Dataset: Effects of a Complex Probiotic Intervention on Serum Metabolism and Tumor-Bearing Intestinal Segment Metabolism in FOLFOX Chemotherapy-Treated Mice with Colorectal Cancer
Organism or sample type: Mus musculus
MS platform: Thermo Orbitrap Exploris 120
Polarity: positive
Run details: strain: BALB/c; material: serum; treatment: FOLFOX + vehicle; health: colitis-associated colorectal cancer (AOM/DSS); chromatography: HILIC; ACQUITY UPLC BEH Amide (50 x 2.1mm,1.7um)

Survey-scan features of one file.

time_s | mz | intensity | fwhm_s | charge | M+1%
214 | 362.218 | 4.4e5 | 3 | - | -
214 | 132.066 | 2.3e5 | 14 | - | -
214 | 181.028 | 2.2e5 | 39 | - | -
214 | 246.079 | 1.6e5 | 3 | - | -
214 | 173.103 | 1.6e5 | 14 | - | -
214 | 429.211 | 1.2e5 | 14 | - | -
214 | 139.062 | 1.2e5 | 52 | - | -
214 | 173.071 | 9.7e4 | 44 | - | -
214 | 228.069 | 9.2e4 | 3 | - | -
214 | 103.050 | 8.3e4 | 12 | - | -
214 | 180.102 | 7.7e4 | 9 | - | -
215 | 256.094 | 6.2e5 | 9 | 1 | 10
215 | 406.132 | 5.2e5 | 4 | - | -
215 | 281.150 | 4.9e5 | 3 | - | -
215 | 197.103 | 2.5e5 | 4 | - | -
215 | 102.066 | 1.7e5 | 12 | - | -
215 | 81.045 | 1.4e5 | 30 | - | -
215 | 244.129 | 1.3e5 | 3 | - | -
215 | 108.056 | 1.0e5 | 14 | - | -
215 | 231.145 | 8.7e4 | 3 | - | -
215 | 117.066 | 1.4e6 | 6 | - | -
215 | 122.076 | 6.0e5 | 6 | - | -
215 | 121.079 | 2.1e5 | 6 | - | -
215 | 98.071 | 1.5e5 | 64 | - | -
215 | 194.102 | 1.1e5 | 3 | - | -
215 | 246.134 | 8.9e4 | 15 | - | -
215 | 165.066 | 7.1e4 | 14 | - | -
216 | 263.077 | 3.2e6 | 3 | - | -
216 | 276.126 | 7.6e5 | 4 | - | -
216 | 160.108 | 7.3e5 | 3 | - | -
216 | 279.051 | 6.4e5 | 3 | - | -
216 | 170.025 | 3.8e5 | 4 | - | -
216 | 88.022 | 3.7e5 | 4 | - | -
216 | 204.003 | 2.9e5 | 2 | - | -
216 | 120.011 | 2.5e5 | 4 | - | -
216 | 74.006 | 1.8e5 | 4 | - | -
216 | 158.012 | 1.6e5 | 85 | - | -
216 | 239.089 | 1.6e5 | 4 | - | -
216 | 114.077 | 1.2e5 | 11 | - | -
216 | 215.139 | 1.1e5 | 5 | - | -
216 | 155.045 | 9.5e4 | 15 | - | -
216 | 89.071 | 9.2e4 | 15 | - | -
216 | 141.066 | 8.5e4 | 14 | - | -
216 | 184.108 | 7.7e4 | 11 | - | -
216 | 158.118 | 7.1e4 | 5 | - | -
216 | 158.165 | 7.0e4 | 15 | - | -
217 | 330.191 | 3.4e6 | 3 | 1 | 17
217 | 104.071 | 1.5e6 | 4 | - | -
217 | 95.060 | 5.8e5 | 8 | - | -
217 | 86.060 | 4.3e5 | 4 | - | -
217 | 358.186 | 2.0e5 | 4 | - | -
217 | 214.112 | 2.0e5 | 10 | - | -
217 | 250.178 | 1.9e5 | 14 | - | -
217 | 276.196 | 1.0e5 | 12 | - | -
217 | 266.173 | 1.0e5 | 14 | - | -
218 | 93.082 | 3.0e6 | 3 | - | -
218 | 92.098 | 2.5e6 | 3 | - | -
218 | 87.044 | 4.2e5 | 4 | - | -
218 | 109.102 | 1.6e5 | 2 | - | -
218 | 232.118 | 1.1e5 | 3 | - | -
218 | 202.071 | 8.6e4 | 7 | - | -
218 | 174.087 | 1.2e6 | 8 | 1 | 7
218 | 276.155 | 7.3e5 | 3 | - | -
218 | 166.053 | 7.3e5 | 8 | 1 | 6
218 | 203.114 | 6.3e5 | 4 | - | -
218 | 659.337 | 4.9e5 | 2 | - | -
218 | 216.134 | 2.0e5 | 5 | - | -
218 | 145.108 | 2.0e5 | 12 | - | -
218 | 189.123 | 1.9e5 | 4 | - | -
218 | 141.077 | 1.4e5 | 14 | - | -
218 | 76.039 | 1.3e5 | 11 | - | -
218 | 157.061 | 1.1e5 | 7 | - | -
218 | 209.128 | 8.8e4 | 4 | - | -
219 | 84.044 | 2.5e6 | 3 | - | -
219 | 244.075 | 2.2e6 | 3 | - | -
219 | 120.066 | 1.9e6 | 13 | - | -
219 | 220.106 | 1.4e6 | 3 | - | -
219 | 261.102 | 1.2e6 | 3 | - | -
219 | 299.058 | 8.8e5 | 3 | - | -
219 | 231.170 | 7.4e5 | 3 | - | -
219 | 132.113 | 5.8e5 | 5 | - | -
219 | 314.160 | 4.9e5 | 5 | 1 | 14
219 | 236.080 | 4.3e5 | 3 | - | -
219 | 115.087 | 3.0e5 | 5 | - | -
219 | 281.150 | 2.2e5 | 3 | - | -
219 | 278.076 | 2.2e5 | 11 | - | -
219 | 147.067 | 2.0e5 | 6 | - | -
219 | 165.051 | 1.6e5 | 40 | - | -
219 | 379.008 | 1.2e5 | 6 | - | -
219 | 295.025 | 1.1e5 | 6 | - | -
219 | 145.061 | 1.1e5 | 7 | - | -
219 | 171.076 | 1.0e5 | 58 | - | -
219 | 131.081 | 1.0e5 | 18 | - | -
219 | 434.189 | 8.6e4 | 3 | - | -
219 | 150.058 | 7.4e4 | 13 | - | -
219 | 145.097 | 7.2e4 | 9 | - | -
220 | 132.102 | 1.6e6 | 4 | 1 | 6
220 | 157.083 | 2.7e5 | 13 | - | -
220 | 184.133 | 1.9e5 | 9 | - | -
220 | 351.182 | 1.3e5 | 14 | - | -
220 | 422.106 | 1.0e5 | 5 | - | -
220 | 98.060 | 1.0e5 | 6 | - | -
220 | 298.000 | 8.5e4 | 5 | - | -
220 | 407.135 | 7.6e4 | 8 | - | -
220 | 275.277 | 7.4e4 | 16 | - | -
220 | 158.154 | 7.3e4 | 14 | - | -
221 | 175.083 | 3.3e5 | 3 | - | -
221 | 253.015 | 2.8e5 | 6 | - | -
221 | 278.142 | 2.3e5 | 3 | - | -
221 | 318.987 | 1.4e5 | 6 | - | -
221 | 166.086 | 1.3e5 | 12 | - | -
221 | 171.113 | 1.2e5 | 4 | - | -
221 | 195.123 | 9.2e4 | 12 | - | -
221 | 281.048 | 8.8e4 | 8 | - | -
221 | 159.087 | 8.4e4 | 8 | - | -
221 | 187.108 | 7.6e4 | 7 | - | -
221 | 262.129 | 1.3e6 | 3 | - | -
221 | 211.058 | 6.6e5 | 3 | - | -
221 | 188.035 | 2.2e5 | 7 | - | -
221 | 234.097 | 1.9e5 | 4 | - | -
221 | 297.145 | 1.9e5 | 4 | - | -
221 | 236.113 | 1.6e5 | 4 | - | -
221 | 186.149 | 8.8e4 | 3 | - | -
222 | 84.044 | 3.5e6 | 4 | 1 | 4
222 | 176.128 | 2.2e6 | 3 | - | -
222 | 191.040 | 2.1e6 | 7 | 1 | 6
222 | 185.032 | 1.4e6 | 5 | 1 | 5
222 | 101.071 | 8.0e5 | 7 | - | -
222 | 151.048 | 7.0e5 | 6 | - | -
222 | 214.107 | 6.8e5 | 4 | - | -
222 | 359.092 | 6.8e5 | 5 | - | -
222 | 152.032 | 6.3e5 | 6 | - | -
222 | 359.125 | 4.9e5 | 6 | - | -
222 | 527.143 | 3.5e5 | 5 | - | -
222 | 148.074 | 3.3e5 | 6 | - | -
222 | 174.149 | 2.6e5 | 3 | - | -
222 | 430.162 | 2.6e5 | 6 | - | -
222 | 182.081 | 1.9e5 | 3 | - | -
222 | 133.097 | 1.8e5 | 6 | - | -
222 | 213.022 | 1.8e5 | 7 | - | -
222 | 381.073 | 1.7e5 | 5 | - | -
222 | 207.014 | 1.7e5 | 5 | - | -
222 | 444.069 | 1.7e5 | 4 | - | -
222 | 375.099 | 1.6e5 | 5 | - | -
222 | 167.022 | 1.4e5 | 5 | - | -
222 | 192.098 | 1.2e5 | 12 | - | -
222 | 273.043 | 1.1e5 | 6 | - | -
222 | 203.139 | 1.1e5 | 5 | - | -
222 | 337.110 | 9.4e4 | 4 | - | -
222 | 189.135 | 8.6e4 | 6 | - | -
222 | 402.098 | 8.5e4 | 6 | - | -
222 | 131.047 | 8.2e4 | 5 | - | -
222 | 465.056 | 7.9e4 | 5 | - | -
222 | 161.128 | 7.7e4 | 5 | - | -
222 | 446.136 | 7.7e4 | 5 | - | -
222 | 213.098 | 7.6e4 | 8 | - | -
222 | 276.018 | 7.2e4 | 5 | - | -
222 | 289.126 | 7.0e4 | 13 | - | -
222 | 375.066 | 7.0e4 | 3 | - | -
223 | 302.160 | 6.5e5 | 2 | - | -
223 | 346.186 | 2.6e5 | 2 | - | -
223 | 190.119 | 2.4e5 | 16 | - | -
223 | 288.087 | 1.4e5 | 7 | - | -
223 | 612.121 | 9.7e4 | 4 | - | -
223 | 190.097 | 7.8e4 | 15 | - | -
224 | 118.086 | 1.9e6 | 2 | - | -
224 | 362.218 | 1.8e6 | 3 | - | -
224 | 140.002 | 4.7e5 | 41 | - | -
224 | 100.076 | 3.0e5 | 4 | - | -
224 | 492.669 | 6.6e5 | 3 | - | -
224 | 101.060 | 5.3e5 | 3 | - | -
224 | 464.117 | 4.5e5 | 4 | - | -
224 | 161.130 | 4.3e5 | 3 | - | -
224 | 414.186 | 3.1e5 | 4 | - | -
224 | 616.194 | 2.7e5 | 4 | - | -
224 | 198.974 | 2.5e5 | 3 | - | -
224 | 533.122 | 2.3e5 | 5 | - | -
224 | 421.132 | 2.2e5 | 4 | - | -
224 | 611.186 | 1.3e5 | 5 | 1 | 57
224 | 188.176 | 1.0e5 | 38 | - | -
224 | 92.037 | 8.8e4 | 64 | - | -
225 | 284.107 | 2.9e6 | 3 | 1 | 9
225 | 262.103 | 2.8e6 | 3 | 2 | 23
225 | 361.088 | 2.5e6 | 3 | - | -
225 | 336.088 | 2.5e6 | 3 | - | -
225 | 404.131 | 2.3e6 | 3 | 1 | 13
225 | 622.173 | 2.0e6 | 3 | 1 | 19
225 | 384.066 | 1.6e6 | 3 | 1 | 18
225 | 125.000 | 1.4e6 | 3 | - | -
225 | 483.187 | 1.3e6 | 3 | - | -
225 | 386.120 | 1.1e6 | 3 | 1 | 21
225 | 261.605 | 8.0e5 | 3 | - | -
225 | 283.110 | 7.3e5 | 3 | - | -
225 | 240.099 | 6.5e5 | 3 | - | -
225 | 383.070 | 5.3e5 | 3 | - | -
225 | 403.135 | 5.1e5 | 3 | - | -
225 | 71.072 | 4.7e5 | 3 | - | -
225 | 124.997 | 4.6e5 | 3 | - | -
225 | 344.073 | 4.1e5 | 3 | - | -
225 | 86.095 | 4.0e5 | 3 | - | -
225 | 86.097 | 3.8e5 | 5 | - | -
225 | 98.985 | 3.2e5 | 3 | - | -
225 | 368.109 | 2.3e5 | 3 | - | -
225 | 225.100 | 2.3e5 | 5 | - | -
225 | 98.982 | 2.1e5 | 3 | - | -
225 | 71.073 | 1.9e5 | 3 | - | -
225 | 236.993 | 1.9e5 | 3 | - | -
225 | 616.228 | 1.7e5 | 3 | - | -
225 | 70.023 | 1.5e5 | 3 | - | -
225 | 758.221 | 1.3e5 | 6 | - | -
225 | 496.340 | 1.3e5 | 5 | - | -
225 | 506.279 | 1.1e5 | 17 | - | -
225 | 188.103 | 9.4e4 | 12 | - | -
226 | 521.143 | 1.0e6 | 3 | - | -
226 | 432.222 | 9.3e5 | 5 | 1 | 18
226 | 539.156 | 7.6e5 | 3 | - | -
226 | 501.198 | 6.8e5 | 3 | - | -
226 | 426.113 | 6.5e5 | 3 | - | -
226 | 360.125 | 4.3e5 | 4 | - | -
226 | 365.070 | 4.1e5 | 5 | - | -
226 | 440.061 | 3.5e5 | 4 | - | -
226 | 385.124 | 2.7e5 | 4 | - | -
226 | 247.128 | 1.7e5 | 6 | - | -
226 | 227.081 | 1.2e5 | 3 | - | -
226 | 257.162 | 1.2e5 | 7 | - | -
226 | 208.181 | 1.1e5 | 15 | - | -
226 | 570.458 | 9.6e4 | 32 | - | -
226 | 520.510 | 9.4e4 | 9 | - | -
226 | 584.474 | 8.1e4 | 19 | - | -
226 | 189.123 | 1.5e6 | 3 | - | -
226 | 266.076 | 1.4e6 | 3 | - | -
226 | 276.144 | 1.1e6 | 2 | - | -
226 | 282.050 | 6.0e5 | 3 | - | -
226 | 188.992 | 6.0e5 | 4 | - | -
226 | 416.117 | 5.4e5 | 4 | - | -
226 | 400.196 | 5.1e5 | 3 | - | -
226 | 473.142 | 4.9e5 | 3 | - | -
226 | 434.128 | 2.7e5 | 3 | - | -
226 | 590.146 | 2.6e5 | 3 | - | -
226 | 217.155 | 2.6e5 | 5 | - | -
226 | 407.117 | 2.2e5 | 4 | - | -
226 | 244.095 | 2.0e5 | 3 | - | -
226 | 205.086 | 1.4e5 | 33 | - | -
226 | 758.570 | 9.3e4 | 12 | - | -
226 | 98.975 | 8.4e4 | 35 | - | -
226 | 496.421 | 7.2e4 | 12 | - | -
227 | 286.151 | 2.7e6 | 3 | - | -
227 | 106.050 | 7.6e5 | 12 | - | -
227 | 346.186 | 4.9e5 | 2 | - | -
227 | 147.069 | 2.2e5 | 6 | - | -
227 | 184.980 | 1.5e5 | 4 | - | -
227 | 207.014 | 9.6e4 | 7 | - | -
227 | 190.098 | 7.8e4 | 20 | - | -
227 | 203.114 | 7.2e4 | 4 | - | -
227 | 482.406 | 7.1e4 | 40 | - | -
228 | 302.160 | 3.2e6 | 3 | - | -
228 | 169.058 | 3.1e6 | 8 | 1 | 5
228 | 185.032 | 8.3e5 | 8 | - | -
228 | 225.207 | 4.7e5 | 101 | - | -
228 | 388.161 | 3.8e5 | 3 | - | -
228 | 188.035 | 9.0e4 | 8 | - | -
228 | 255.098 | 8.8e4 | 13 | - | -
228 | 212.101 | 8.7e4 | 6 | - | -
228 | 173.103 | 8.5e4 | 16 | - | -
228 | 130.045 | 8.2e4 | 7 | - | -
228 | 130.056 | 8.1e4 | 8 | - | -
228 | 171.089 | 7.9e4 | 12 | - | -
229 | 84.044 | 1.9e6 | 6 | - | -
229 | 334.186 | 1.4e6 | 2 | - | -
229 | 216.063 | 1.0e6 | 3 | - | -
229 | 133.061 | 5.7e5 | 12 | - | -
229 | 238.045 | 3.7e5 | 2 | - | -
229 | 172.083 | 3.1e5 | 4 | - | -
229 | 113.082 | 3.0e5 | 24 | - | -
229 | 260.027 | 2.7e5 | 2 | - | -
229 | 176.093 | 2.6e5 | 2 | - | -
229 | 147.070 | 1.9e5 | 6 | - | -
229 | 87.055 | 1.8e5 | 43 | - | -
229 | 96.056 | 1.3e5 | 32 | - | -
229 | 336.165 | 1.1e5 | 7 | - | -
229 | 109.076 | 1.1e5 | 25 | - | -
229 | 175.144 | 8.1e4 | 18 | - | -
229 | 477.170 | 7.9e4 | 4 | - | -
229 | 234.134 | 2.8e5 | 3 | - | -
229 | 302.207 | 2.1e5 | 3 | - | -
229 | 255.065 | 1.5e5 | 4 | - | -
229 | 288.088 | 1.4e5 | 19 | - | -
229 | 189.135 | 9.3e4 | 18 | - | -
229 | 177.025 | 9.2e4 | 13 | - | -
229 | 141.066 | 7.9e4 | 67 | - | -
229 | 211.144 | 7.6e4 | 4 | - | -
230 | 348.202 | 3.8e5 | 3 | - | -
230 | 304.139 | 2.9e5 | 5 | - | -
230 | 365.106 | 2.4e5 | 6 | - | -
230 | 430.162 | 2.4e5 | 15 | 1 | 22
230 | 459.288 | 8.8e4 | 5 | - | -
230 | 177.101 | 7.6e4 | 6 | - | -
231 | 159.077 | 2.3e6 | 9 | 1 | 7
231 | 288.145 | 1.8e6 | 3 | 1 | 12
231 | 276.192 | 7.4e5 | 3 | - | -
231 | 359.125 | 5.4e5 | 19 | - | -
231 | 220.067 | 4.4e5 | 7 | - | -
231 | 85.027 | 2.5e5 | 4 | - | -
231 | 113.071 | 1.9e5 | 13 | - | -
231 | 203.150 | 1.9e5 | 36 | - | -
231 | 141.077 | 1.4e5 | 18 | - | -
231 | 388.119 | 1.2e5 | 6 | - | -
231 | 429.211 | 1.1e5 | 19 | - | -
231 | 457.162 | 8.6e4 | 14 | - | -
231 | 85.029 | 8.2e4 | 5 | - | -
231 | 246.134 | 7.3e4 | 71 | - | -
232 | 375.099 | 2.2e5 | 15 | - | -
232 | 192.098 | 1.2e5 | 8 | - | -
232 | 402.099 | 1.0e5 | 19 | - | -
232 | 317.193 | 9.9e4 | 4 | - | -
232 | 369.213 | 7.1e4 | 7 | - | -
232 | 154.074 | 3.5e6 | 5 | - | -
232 | 214.059 | 1.6e6 | 6 | 1 | 6
232 | 102.055 | 5.3e5 | 15 | - | -
232 | 136.064 | 5.0e5 | 5 | - | -
232 | 383.204 | 4.9e5 | 5 | 1 | 17
232 | 89.055 | 2.5e5 | 5 | - | -
232 | 676.830 | 2.5e5 | 3 | 2 | 65
232 | 214.006 | 2.4e5 | 6 | - | -
232 | 192.024 | 2.4e5 | 5 | - | -
232 | 198.038 | 1.6e5 | 5 | - | -
232 | 687.821 | 1.5e5 | 3 | - | -
232 | 220.020 | 1.3e5 | 6 | - | -
232 | 107.065 | 1.3e5 | 4 | - | -
232 | 129.066 | 1.2e5 | 21 | - | -
232 | 360.076 | 1.2e5 | 4 | - | -
232 | 91.050 | 1.1e5 | 21 | - | -
232 | 155.043 | 1.1e5 | 13 | - | -
232 | 446.136 | 1.1e5 | 13 | - | -
232 | 380.156 | 1.1e5 | 3 | - | -
232 | 229.129 | 9.8e4 | 8 | - | -
232 | 153.071 | 9.5e4 | 3 | - | -
232 | 389.056 | 9.4e4 | 3 | - | -
232 | 388.071 | 8.3e4 | 4 | - | -
232 | 383.042 | 8.2e4 | 3 | - | -
232 | 176.116 | 7.5e4 | 15 | - | -
233 | 357.214 | 1.2e6 | 5 | 1 | 18
233 | 203.139 | 7.7e5 | 11 | 1 | 9
233 | 418.194 | 5.4e5 | 3 | - | -
233 | 250.111 | 4.3e5 | 2 | - | -
233 | 707.421 | 3.2e5 | 6 | 1 | 39
233 | 309.129 | 3.2e5 | 5 | - | -
233 | 157.061 | 1.8e5 | 5 | - | -
233 | 225.121 | 1.6e5 | 9 | - | -
233 | 331.112 | 1.3e5 | 4 | - | -
234 | 304.176 | 4.5e5 | 3 | - | -
234 | 290.135 | 3.9e5 | 5 | 1 | 13
234 | 231.134 | 1.8e5 | 3 | - | -
235 | 176.067 | 1.5e6 | 3 | - | -
235 | 218.125 | 1.9e5 | 3 | - | -
235 | 178.058 | 7.4e4 | 18 | - | -
236 | 156.102 | 5.9e5 | 3 | - | -
236 | 376.197 | 1.7e5 | 4 | - | -
236 | 278.077 | 2.7e5 | 5 | - | -
236 | 320.134 | 1.9e5 | 4 | - | -
236 | 505.225 | 1.3e5 | 2 | - | -
236 | 294.051 | 1.1e5 | 3 | - | -
236 | 114.077 | 7.2e4 | 20 | - | -
237 | 264.061 | 3.0e6 | 2 | - | -
237 | 256.095 | 6.0e5 | 5 | 1 | 13
237 | 184.073 | 5.6e5 | 3 | - | -
237 | 260.172 | 2.3e5 | 5 | - | -
237 | 220.118 | 2.0e5 | 3 | - | -
237 | 266.160 | 1.9e5 | 4 | - | -
237 | 272.172 | 1.9e5 | 4 | - | -
238 | 222.080 | 1.5e6 | 3 | - | -
238 | 320.171 | 9.3e5 | 3 | - | -
238 | 219.098 | 4.8e5 | 4 | - | -
238 | 157.083 | 3.9e5 | 18 | - | -
238 | 137.107 | 1.2e5 | 21 | - | -
238 | 301.141 | 1.1e5 | 18 | - | -
239 | 162.076 | 4.0e5 | 6 | - | -
239 | 250.178 | 1.7e5 | 19 | - | -
239 | 144.928 | 1.2e5 | 18 | - | -
239 | 107.967 | 1.1e5 | 18 | - | -
239 | 344.134 | 9.9e4 | 4 | - | -
240 | 468.294 | 4.3e5 | 5 | 1 | 25
240 | 281.049 | 1.5e5 | 18 | - | -
240 | 213.124 | 9.0e5 | 6 | 1 | 10
240 | 245.113 | 5.2e5 | 3 | - | -
240 | 263.112 | 2.2e5 | 3 | - | -
240 | 189.160 | 2.1e5 | 38 | - | -
240 | 308.091 | 1.9e5 | 2 | - | -
240 | 338.145 | 1.8e5 | 5 | - | -
240 | 121.069 | 1.8e5 | 3 | - | -
240 | 197.140 | 1.4e5 | 19 | - | -
240 | 212.103 | 9.0e4 | 4 | - | -
240 | 242.127 | 8.5e4 | 2 | - | -
241 | 350.181 | 2.3e6 | 2 | 1 | 16
241 | 314.124 | 6.7e5 | 4 | 1 | 15
241 | 286.140 | 3.3e5 | 4 | - | -
241 | 268.141 | 7.5e4 | 4 | - | -
242 | 246.156 | 4.6e5 | 4 | - | -
242 | 246.145 | 2.3e5 | 3 | - | -
242 | 207.098 | 1.7e5 | 6 | - | -
